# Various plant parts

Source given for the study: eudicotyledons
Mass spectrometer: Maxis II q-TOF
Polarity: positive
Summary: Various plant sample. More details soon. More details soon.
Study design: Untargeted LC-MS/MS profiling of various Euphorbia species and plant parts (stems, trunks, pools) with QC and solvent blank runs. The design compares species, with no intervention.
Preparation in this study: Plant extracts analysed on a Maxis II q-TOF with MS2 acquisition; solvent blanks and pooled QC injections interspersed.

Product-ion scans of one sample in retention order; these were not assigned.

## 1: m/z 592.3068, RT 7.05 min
# ProductMz	Relative intensity
515.2653	100
295.1686	69
293.1506	65
313.1768	61
83.0510	58
267.1710	49
516.2643	39
353.1777	38
285.1842	28
311.1614	26
265.1587	24
331.1870	20
373.2019	20
294.1586	19

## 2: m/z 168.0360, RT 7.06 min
# ProductMz	Relative intensity
151.0097	100
168.0349	40
151.0914	35
125.0835	15
89.0645	11
150.0722	11
108.9983	8
142.1237	8
150.0881	8
151.0638	8
149.0792	7
123.1064	7
109.0758	7
139.0972	6

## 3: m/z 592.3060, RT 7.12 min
# ProductMz	Relative intensity
515.2605	100
83.0505	61
313.1782	60
293.1518	56
295.1673	49
267.1713	45
353.1742	37
311.1653	35
516.2617	29
265.1581	28
161.0945	24
285.1822	24
475.2368	24
201.1218	21

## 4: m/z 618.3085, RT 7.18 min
# ProductMz	Relative intensity
517.2561	100
618.3120	43
351.1553	35
518.2586	29
499.2428	9
333.1447	8
352.1571	8
519.2610	6

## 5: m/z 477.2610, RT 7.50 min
# ProductMz	Relative intensity
477.2646	100
311.1637	64
107.0500	31
149.0967	25
293.1510	21
312.1656	18
265.1570	12
283.1705	8
275.1414	8
247.1459	6
294.1581	6
233.1276	6
251.1434	6
109.1014	6

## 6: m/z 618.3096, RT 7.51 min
# ProductMz	Relative intensity
517.2574	100
618.3134	37
351.1567	35
518.2604	35
295.1677	16
499.2456	10
352.1573	8
333.1447	7
519.2641	6
296.1737	6

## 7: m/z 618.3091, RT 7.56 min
# ProductMz	Relative intensity
517.2562	100
295.1675	70
351.1552	36
618.3132	34
518.2575	27
296.1723	23
105.0339	17
267.1730	14
499.2441	12
277.1577	11
499.2104	11
249.1598	9
333.1443	8
352.1602	8

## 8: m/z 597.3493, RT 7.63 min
# ProductMz	Relative intensity
311.1637	100
149.0950	86
399.2158	74
107.0495	71
459.2374	64
293.1526	55
265.1570	38
312.1663	33
297.1839	24
161.0958	23
294.1567	21
237.1623	21
283.1695	20
83.0505	19

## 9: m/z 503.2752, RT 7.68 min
# ProductMz	Relative intensity
149.0948	100
107.0495	82
277.1578	39
443.2570	37
503.2794	22
347.1610	21
295.1684	18
444.2610	12
249.1616	11
150.0990	10
278.1624	10
121.0994	8
335.1600	6
321.1465	6

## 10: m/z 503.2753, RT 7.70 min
# ProductMz	Relative intensity
149.0952	100
107.0497	84
443.2575	40
277.1583	38
503.2723	22
347.1620	19
295.1663	18
444.2611	11
108.0535	9
278.1627	8
249.1632	7
150.0985	6
348.1639	6
415.2583	6

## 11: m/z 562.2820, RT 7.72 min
# ProductMz	Relative intensity
395.1823	100
562.2854	57
335.1607	56
396.1855	24
501.2604	18
336.1637	13
502.2627	6
307.1655	5
201.0510	4

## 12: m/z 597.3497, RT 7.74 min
# ProductMz	Relative intensity
295.1664	100
313.1820	56
267.1746	35
149.0980	35
107.0514	29
537.2417	24
311.1619	24
277.1567	19
265.1577	18
296.1705	18
355.1889	15
337.1757	14
293.1549	13
334.1625	12

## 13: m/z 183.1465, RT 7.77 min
# ProductMz	Relative intensity
156.1374	100
72.0839	42
183.1472	41
157.1464	5

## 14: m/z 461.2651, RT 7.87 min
# ProductMz	Relative intensity
149.0950	100
107.0494	49
459.3068	38
150.0990	12
461.2672	10

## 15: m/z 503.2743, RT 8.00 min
# ProductMz	Relative intensity
149.0956	100
107.0497	35
443.2555	23
277.1574	17
503.2759	10
150.0978	9
444.2617	9
295.1657	8
251.1793	7
249.1624	6
278.1593	5
321.1505	5

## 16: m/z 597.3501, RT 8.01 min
# ProductMz	Relative intensity
295.1672	100
597.3460	57
313.1767	50
277.1538	48
296.1707	39
267.1703	24
147.0807	19
355.1912	17
563.3394	16
107.0489	15
227.1059	13
537.2438	13
171.0832	13
223.1429	13

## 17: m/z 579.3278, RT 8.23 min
# ProductMz	Relative intensity
293.1523	100
151.1112	79
311.1636	77
579.3311	39
265.1577	36
275.1314	27
227.1066	23
283.1675	22
294.1553	19
201.0889	18
247.1455	18
312.1667	16
479.2776	15
195.1157	15

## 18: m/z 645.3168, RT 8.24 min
# ProductMz	Relative intensity
545.2698	100
645.3218	65
546.2734	39
544.2692	22
547.2717	7
377.1505	5
477.2028	4

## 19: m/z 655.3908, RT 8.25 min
# ProductMz	Relative intensity
311.1599	100
293.1524	51
151.1097	26
149.0978	25
312.1658	18
655.3967	16
283.1708	16
329.1758	14
269.1555	13
294.1531	13
292.1552	12
313.1685	12
135.0824	12
598.3959	11

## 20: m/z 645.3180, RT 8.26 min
# ProductMz	Relative intensity
545.2695	100
645.3189	78
546.2722	35
544.2710	19
547.2701	10
545.3343	5
477.2024	4

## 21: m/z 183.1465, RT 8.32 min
# ProductMz	Relative intensity
156.1381	100
72.0833	61
183.1461	44
157.1420	8
156.0669	7
125.0352	6
139.1185	6
76.0031	5
130.8674	5
165.0762	5
73.0891	4
84.9677	4
141.1044	4
177.9765	4

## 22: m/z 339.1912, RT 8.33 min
# ProductMz	Relative intensity
237.1233	100
279.1734	78
251.1802	75
175.0746	28
209.1260	26
223.1039	26
339.1884	26
173.0983	20
237.1631	16
211.1079	15
121.0987	14
93.0701	14
321.2220	14
261.1577	13

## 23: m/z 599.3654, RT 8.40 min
# ProductMz	Relative intensity
295.1677	100
296.1718	80
147.0805	59
313.1767	49
277.1581	36
437.1921	30
267.1731	28
297.1733	20
278.1624	20
355.1865	19
337.1765	19
537.2405	19
314.1804	19
253.1215	18

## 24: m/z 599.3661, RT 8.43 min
# ProductMz	Relative intensity
295.1673	100
296.1722	71
313.1776	53
147.0811	37
277.1566	26
278.1607	20
314.1837	16
267.1732	15
437.1916	13
356.1990	12
249.1657	12
355.1905	10
268.1768	10
337.1794	10

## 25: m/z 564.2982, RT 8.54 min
# ProductMz	Relative intensity
395.1818	100
564.3007	54
335.1605	52
396.1844	24
503.2739	14
336.1635	13
307.1656	5
504.2806	4

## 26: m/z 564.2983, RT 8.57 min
# ProductMz	Relative intensity
395.1818	100
564.3022	53
335.1604	53
396.1854	25
503.2742	15
336.1627	11
504.2783	5
307.1644	5
201.0509	4

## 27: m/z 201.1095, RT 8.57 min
# ProductMz	Relative intensity
127.0381	100
99.0436	35
183.1026	17
156.1379	13
183.1506	8
72.0823	5
145.0469	5
128.0396	4

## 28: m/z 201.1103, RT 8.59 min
# ProductMz	Relative intensity
127.0393	100
99.0450	48
128.0468	12
156.1377	12
183.1513	8
177.9984	5
99.0655	5
183.0991	5

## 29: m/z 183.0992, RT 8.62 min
# ProductMz	Relative intensity
156.1380	100
72.0822	37
99.0453	31
157.1403	13
127.0381	10
73.0901	8
125.0659	7
153.1253	4

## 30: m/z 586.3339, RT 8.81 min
# ProductMz	Relative intensity
295.1681	100
313.1778	43
277.1577	33
267.1730	33
280.1514	29
137.0952	20
296.1711	20
337.1785	20
355.1893	19
249.1624	11
253.1216	10
314.1815	9
237.1267	9
336.2172	8

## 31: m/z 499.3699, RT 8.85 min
# ProductMz	Relative intensity
310.1996	100
254.1369	77
311.2034	20
234.1108	14
236.1272	13
308.1838	12
422.3250	12
255.1400	9
313.1598	7
499.3758	6
252.1216	4

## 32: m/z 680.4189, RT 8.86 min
# ProductMz	Relative intensity
680.4202	100
324.1893	1
336.1842	1
493.2464	1

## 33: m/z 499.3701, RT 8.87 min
# ProductMz	Relative intensity
310.1991	100
254.1368	62
311.2030	19
308.1831	16
234.1088	15
422.3221	15
255.1407	10
236.1277	10
499.3709	8
309.1873	6
423.3265	5
350.1934	5
313.1625	4

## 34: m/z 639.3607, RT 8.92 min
# ProductMz	Relative intensity
277.1556	100
295.1664	88
603.3311	39
249.1622	36
207.1149	28
149.0958	27
278.1631	27
235.1509	23
355.1850	23
175.1091	22
83.0521	22
293.1531	22
337.1731	22
311.1656	21

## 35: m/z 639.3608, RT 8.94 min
# ProductMz	Relative intensity
295.1665	100
277.1550	83
149.0952	31
249.1633	30
107.0483	30
355.1890	28
603.3307	28
313.1756	20
83.0488	20
278.1591	20
337.1762	17
267.1729	16
377.2005	15
207.1146	14

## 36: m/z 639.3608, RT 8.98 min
# ProductMz	Relative intensity
295.1670	100
277.1565	66
313.1786	29
337.1800	28
355.1872	27
267.1729	25
603.3302	23
149.0965	23
107.0500	21
249.1643	19
639.3640	18
296.1725	17
278.1612	12
207.1142	10

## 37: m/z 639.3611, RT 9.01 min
# ProductMz	Relative intensity
295.1669	100
277.1564	47
313.1775	28
337.1765	25
355.1870	23
639.3590	18
267.1734	17
149.0959	17
107.0494	14
296.1706	13
249.1638	13
237.1231	8
327.1891	7
278.1616	7

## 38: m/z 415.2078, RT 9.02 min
# ProductMz	Relative intensity
228.1208	100
210.1104	98
266.1721	55
267.1765	24
295.1655	16
182.1151	15
396.3085	13
211.1138	13
229.1248	12
284.1845	11
136.1101	10
200.1286	9
155.1048	8
268.1770	8

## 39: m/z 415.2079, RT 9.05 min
# ProductMz	Relative intensity
210.1105	100
228.1211	89
266.1735	65
267.1749	20
211.1153	18
284.1834	15
182.1169	12
396.3105	12
136.1120	12
229.1273	11
155.1040	8
164.1064	8
200.1268	7
295.1632	5

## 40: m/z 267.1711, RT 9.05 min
# ProductMz	Relative intensity
267.1681	100
225.1263	23
239.1795	18
183.1290	15
251.1743	13
211.1061	13
224.1194	12
151.9249	10
145.1012	9
89.0518	8
206.0991	8
249.1636	7
156.9792	7
234.1411	7

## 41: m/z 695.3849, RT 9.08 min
# ProductMz	Relative intensity
695.3889	100
295.1682	13
311.1621	12
337.1888	10
180.0798	8
116.0769	7
446.2619	7
185.0973	6
113.0579	6
293.1508	6
275.1356	6
519.2624	6
100.0091	6
280.1503	6

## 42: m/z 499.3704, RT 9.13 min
# ProductMz	Relative intensity
310.1992	100
254.1372	73
236.1270	52
311.2032	19
366.2623	18
422.3239	17
255.1399	16
237.1303	9
252.1224	8
482.3407	7
499.3695	7
423.3273	6
308.1814	5

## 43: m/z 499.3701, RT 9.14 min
# ProductMz	Relative intensity
310.1996	100
254.1369	61
236.1263	43
422.3244	27
366.2619	24
311.2037	21
482.3441	13
255.1424	10
499.3730	8
252.1214	8
423.3265	7
237.1283	7
367.2654	4

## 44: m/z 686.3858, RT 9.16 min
# ProductMz	Relative intensity
177.1256	100
609.3425	91
313.1772	91
295.1674	65
267.1728	47
610.3432	30
285.1813	29
161.0947	25
373.1966	25
159.1150	24
314.1794	22
81.0718	20
355.1852	17
277.1582	15

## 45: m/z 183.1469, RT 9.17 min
# ProductMz	Relative intensity
156.1370	100
183.1459	63
72.0838	20
157.1423	6
99.0453	5
131.9722	4
96.0787	4
85.0700	4

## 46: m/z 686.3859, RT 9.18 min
# ProductMz	Relative intensity
177.1262	100
609.3398	95
313.1776	55
295.1666	54
267.1733	34
610.3430	30
285.1827	29
373.1995	19
161.0959	17
229.1604	16
81.0716	15
331.1903	14
277.1543	14
296.1698	13

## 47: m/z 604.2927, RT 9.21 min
# ProductMz	Relative intensity
437.1926	100
604.2949	42
377.1706	36
543.2709	27
438.1953	26
395.1831	24
378.1730	11
267.1711	11
544.2764	10
349.1740	10
295.1674	8
335.1596	8
396.1848	7
149.0979	5

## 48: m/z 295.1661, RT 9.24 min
# ProductMz	Relative intensity
295.1644	100
249.1541	29
267.1764	28
272.0377	27
161.0656	25
163.1126	21
154.0585	21
237.1223	20
167.0747	20
168.1035	19
272.0248	19
161.0573	16
150.1086	14
254.1191	14

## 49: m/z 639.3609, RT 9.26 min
# ProductMz	Relative intensity
295.1661	100
149.0950	66
311.1614	49
313.1785	43
277.1566	40
337.1749	29
355.1920	28
639.3699	23
293.1520	22
267.1756	21
249.1613	20
107.0513	18
296.1683	14
83.0501	13

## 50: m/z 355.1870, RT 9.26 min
# ProductMz	Relative intensity
355.1893	100
313.1842	81
295.1722	55
267.1737	44
227.1137	32
296.1691	26
337.1775	25
133.1064	19
235.1108	17
239.1782	15
211.1082	14
145.1008	14
177.0920	13
181.0977	13

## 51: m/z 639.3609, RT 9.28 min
# ProductMz	Relative intensity
295.1679	100
277.1593	32
311.1608	29
639.3579	25
149.0953	23
313.1802	23
355.1894	21
267.1745	19
107.0488	15
293.1544	15
296.1732	12
227.1056	12
337.1782	10
312.1688	10

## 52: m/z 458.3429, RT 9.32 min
# ProductMz	Relative intensity
199.0593	100
181.0484	53
311.1851	15
441.3179	12
200.0641	9
182.0540	6
109.0629	5

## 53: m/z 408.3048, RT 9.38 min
# ProductMz	Relative intensity
250.1771	100
221.1742	46
236.1605	45
266.1692	35
251.1801	19
81.0206	15
220.1644	15
178.1198	12
222.1786	12
94.0275	11
362.3027	10
164.1031	9
206.1501	9
192.1363	7

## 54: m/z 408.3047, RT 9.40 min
# ProductMz	Relative intensity
250.1765	100
221.1741	49
236.1614	44
266.1726	27
81.0198	18
206.1502	15
222.1115	14
94.0259	14
178.1193	14
251.1788	12
222.1803	12
164.1036	11
150.0880	10
220.1645	10

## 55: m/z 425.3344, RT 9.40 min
# ProductMz	Relative intensity
222.1119	100
278.1746	73
240.1216	60
296.1848	16
194.1172	16
279.1774	15
223.1141	14
408.3089	11
241.1258	8
176.1051	8
409.3093	5
212.1257	5

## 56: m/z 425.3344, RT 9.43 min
# ProductMz	Relative intensity
222.1112	100
278.1743	74
240.1218	55
296.1848	22
279.1772	15
223.1153	15
194.1167	14
408.3107	12
241.1239	9
176.1067	7
212.1273	5
423.3267	4

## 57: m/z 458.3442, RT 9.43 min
# ProductMz	Relative intensity
199.0594	100
181.0487	67
311.1822	21
441.3209	9
200.0620	9
109.0655	6
182.0526	6
329.1930	4

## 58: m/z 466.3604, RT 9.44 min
# ProductMz	Relative intensity
464.3079	100
250.1761	21
222.1124	11
278.1730	10
240.1253	7
236.1640	7
239.1505	6
220.1637	5
463.2969	5
221.1706	5
296.1825	4
133.0862	4
80.9501	4

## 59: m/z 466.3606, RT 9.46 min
# ProductMz	Relative intensity
464.3066	100
423.3190	28
222.1079	19
424.3256	16
278.1699	14
240.1208	12
221.1790	11
133.0836	10
250.1733	9
464.3555	8
449.3708	5
165.0887	5
428.3650	5
168.0316	4

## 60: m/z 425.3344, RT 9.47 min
# ProductMz	Relative intensity
222.1114	100
278.1740	68
240.1216	58
296.1848	18
194.1160	13
223.1146	12
279.1767	11
408.3088	11
241.1264	9
176.1059	7
212.1276	5
409.3141	5

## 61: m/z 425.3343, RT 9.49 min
# ProductMz	Relative intensity
222.1113	100
240.1221	56
278.1743	55
296.1846	17
194.1163	15
223.1139	14
408.3104	12
279.1762	10
241.1266	8
176.1062	7
212.1269	6
334.2353	4

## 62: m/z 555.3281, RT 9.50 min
# ProductMz	Relative intensity
313.1778	100
295.1680	32
555.3323	20
314.1813	17
251.1432	12
267.1732	11
165.1275	9
277.1563	8
225.1258	6
355.1887	6
249.1627	6
296.1734	5
207.1126	5
285.1812	5

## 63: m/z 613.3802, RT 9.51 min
# ProductMz	Relative intensity
211.0465	100
105.0337	72
294.1295	70
336.1472	60
313.1779	46
243.0980	42
392.2006	40
295.1319	37
295.1609	34
554.3895	31
312.1398	30
241.0809	29
555.4025	29
212.0351	27

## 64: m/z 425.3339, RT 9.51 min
# ProductMz	Relative intensity
222.1117	100
240.1219	56
278.1735	47
296.1838	14
223.1147	14
194.1168	13
408.3088	12
241.1245	9
279.1776	8
176.1056	6
334.2368	5
212.1269	5
167.1055	4
409.3116	4

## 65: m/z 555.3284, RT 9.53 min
# ProductMz	Relative intensity
313.1780	100
295.1673	32
555.3318	28
314.1819	23
251.1420	13
267.1717	12
165.1268	11
277.1565	8
249.1617	8
225.1258	7
296.1716	7
253.1196	5
207.1138	5
211.1099	4

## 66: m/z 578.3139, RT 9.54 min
# ProductMz	Relative intensity
395.1809	100
578.3178	53
335.1595	51
396.1848	24
517.2969	13
336.1638	13
518.2946	8
317.1848	7
307.1663	6
313.1806	4
201.0490	4

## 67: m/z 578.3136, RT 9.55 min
# ProductMz	Relative intensity
395.1813	100
335.1606	64
578.3152	64
396.1859	29
517.2939	16
336.1614	12
317.1828	10
307.1662	8
521.3906	7
518.2936	6
391.2603	4

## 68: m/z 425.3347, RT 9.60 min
# ProductMz	Relative intensity
222.1115	100
240.1214	57
278.1727	36
223.1142	14
194.1161	14
408.3092	14
296.1849	12
241.1239	8
176.1057	7
334.2346	6
279.1768	6
212.1250	5

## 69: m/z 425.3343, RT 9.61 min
# ProductMz	Relative intensity
222.1113	100
240.1214	55
278.1728	34
194.1164	16
223.1145	15
408.3097	15
296.1843	13
241.1248	9
334.2356	7
279.1784	6
176.1060	6
409.3111	5
212.1275	5

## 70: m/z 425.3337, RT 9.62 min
# ProductMz	Relative intensity
222.1114	100
240.1216	54
278.1733	35
408.3083	19
223.1148	15
194.1168	13
296.1835	13
334.2354	7
241.1254	7
279.1761	7
176.1064	6
409.3124	5
212.1263	5

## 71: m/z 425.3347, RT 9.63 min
# ProductMz	Relative intensity
222.1114	100
240.1219	52
278.1735	36
408.3083	20
223.1144	15
296.1858	13
194.1158	12
334.2355	9
279.1771	8
241.1253	8
176.1059	7
212.1268	6
409.3128	5
237.1107	4

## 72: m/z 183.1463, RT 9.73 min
# ProductMz	Relative intensity
156.1367	100
72.0834	32
183.1464	25
156.1711	13
157.1371	12
72.0989	11
109.0611	8
101.0595	7
125.0503	7
127.0388	6
141.9577	5
159.9695	5
123.0533	5
127.0791	5

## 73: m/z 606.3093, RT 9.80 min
# ProductMz	Relative intensity
437.1928	100
377.1710	41
606.3120	36
545.2852	30
438.1942	30
395.1809	22
349.1768	16
267.1735	11
295.1668	10
378.1744	10
546.2903	10
327.1949	7
335.1602	6
173.0951	5

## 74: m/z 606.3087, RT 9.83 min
# ProductMz	Relative intensity
437.1920	100
377.1711	42
606.3094	36
545.2860	31
438.1947	31
395.1812	19
349.1756	15
378.1736	12
546.2880	11
267.1716	11
295.1678	9
327.1942	9
335.1600	6
439.1980	6

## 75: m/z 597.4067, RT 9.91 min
# ProductMz	Relative intensity
295.1674	100
313.1776	39
267.1726	37
277.1568	37
292.1520	27
355.1885	24
151.1110	22
337.1771	22
249.1615	11
253.1203	9
225.1261	9
237.1250	9
211.1101	7
239.1043	7

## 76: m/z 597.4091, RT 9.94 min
# ProductMz	Relative intensity
295.1672	100
292.1522	78
267.1725	36
313.1775	32
277.1561	28
355.1880	24
348.2141	22
337.1775	20
151.1107	19
408.2345	15
334.1624	13
293.1565	13
274.1404	13
366.2254	11

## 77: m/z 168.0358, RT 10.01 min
# ProductMz	Relative intensity
151.0100	100
168.0346	70
109.0012	27
125.0926	21
151.0987	14
150.0548	12
109.1005	9
126.0704	9
137.1300	8
107.8645	8
110.0180	7
107.0341	7
109.0735	7
149.0959	7

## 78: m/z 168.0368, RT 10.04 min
# ProductMz	Relative intensity
151.0132	100
168.0337	42
109.0730	37
151.0916	19
124.0877	19
126.0585	18
127.0499	13
108.9988	10
73.9376	10
125.0881	10
125.0525	9
92.9099	9
149.0668	9
108.0256	7

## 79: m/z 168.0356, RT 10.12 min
# ProductMz	Relative intensity
151.0131	100
168.0370	66
125.0914	27
109.0736	20
124.0826	14
150.0807	13
151.0494	11
152.0250	10
107.0630	8
107.0836	8
150.0612	7
149.9346	6
151.0710	6
127.0500	6

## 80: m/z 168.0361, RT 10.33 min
# ProductMz	Relative intensity
151.0107	100
168.0386	55
109.0017	19
124.0865	12
125.0921	9
150.0953	8
82.0341	8
125.0282	8
109.0599	8
150.0606	7
151.1126	7
138.0581	7
113.0812	6
128.0220	6

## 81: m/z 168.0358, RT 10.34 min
# ProductMz	Relative intensity
151.0097	100
168.0378	24
125.0925	12
124.0883	11
151.0964	10
126.0714	8
109.0672	8
109.1004	7
78.0333	7
123.0841	7
96.0572	6
108.0400	6
108.9987	6
144.1878	6

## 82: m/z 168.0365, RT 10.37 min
# ProductMz	Relative intensity
151.0175	100
151.0205	71
168.0395	67
150.0646	37
125.0895	21
152.0164	17
124.0913	14
107.0489	13
126.0999	12
152.1115	11
85.0776	11
128.0516	9
109.0842	9
93.0693	8

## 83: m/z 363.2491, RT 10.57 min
# ProductMz	Relative intensity
149.0232	100
99.1186	13
150.0238	12
363.2464	11
247.1329	7

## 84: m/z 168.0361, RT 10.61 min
# ProductMz	Relative intensity
151.0099	100
168.0358	72
150.0626	21
149.0951	19
151.0949	17
109.0646	15
123.0917	11
108.0714	9
79.0571	9
121.0291	7
125.0841	7
84.9622	7
113.0392	7
150.0275	7

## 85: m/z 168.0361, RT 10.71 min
# ProductMz	Relative intensity
151.0098	100
168.0345	49
151.0946	47
150.0872	19
122.0608	13
125.0808	12
109.0724	11
82.0251	10
85.0554	8
151.0319	8
127.0612	7
108.0856	6
126.0906	6
124.0831	6

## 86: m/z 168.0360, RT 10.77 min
# ProductMz	Relative intensity
151.0082	100
168.0371	67
125.0903	21
124.0878	20
151.0897	17
109.0508	14
107.0502	13
126.0770	12
81.0720	8
149.0815	6
151.0564	5
149.0208	5
90.9110	5
135.0500	4

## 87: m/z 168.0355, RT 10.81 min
# ProductMz	Relative intensity
151.0099	100
168.0359	21
151.0955	20
125.0886	14
83.0295	10
149.0669	9
108.9999	8
124.0889	8
109.0643	8
89.0650	6
151.0564	5
88.1202	5
110.0661	4

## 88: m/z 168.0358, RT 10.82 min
# ProductMz	Relative intensity
168.0390	100
151.0112	56
82.0288	14
109.0799	11
96.0477	11
95.0470	10
89.0575	9
125.0771	9
124.0765	9
123.0799	8
69.9890	7
107.9637	6
109.0653	6
151.0711	6

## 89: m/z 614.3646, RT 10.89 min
# ProductMz	Relative intensity
295.1677	100
267.1729	36
313.1772	35
277.1578	31
165.1262	25
296.1699	23
355.1893	23
337.1781	18
249.1628	11
253.1225	10
268.1759	9
278.1582	9
225.1267	9
237.1262	8

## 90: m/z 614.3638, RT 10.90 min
# ProductMz	Relative intensity
295.1682	100
267.1737	36
277.1566	29
313.1790	28
355.1890	25
337.1770	21
165.1259	17
296.1700	16
249.1620	11
237.1250	9
253.1221	8
211.1088	7
278.1612	6
314.1797	6

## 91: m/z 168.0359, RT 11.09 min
# ProductMz	Relative intensity
151.0110	100
168.0377	33
151.0938	17
150.0653	13
125.0906	11
125.0745	7
126.0997	6
107.9659	6
127.0793	6
124.0877	5
85.0794	5
109.0551	4
109.0073	4
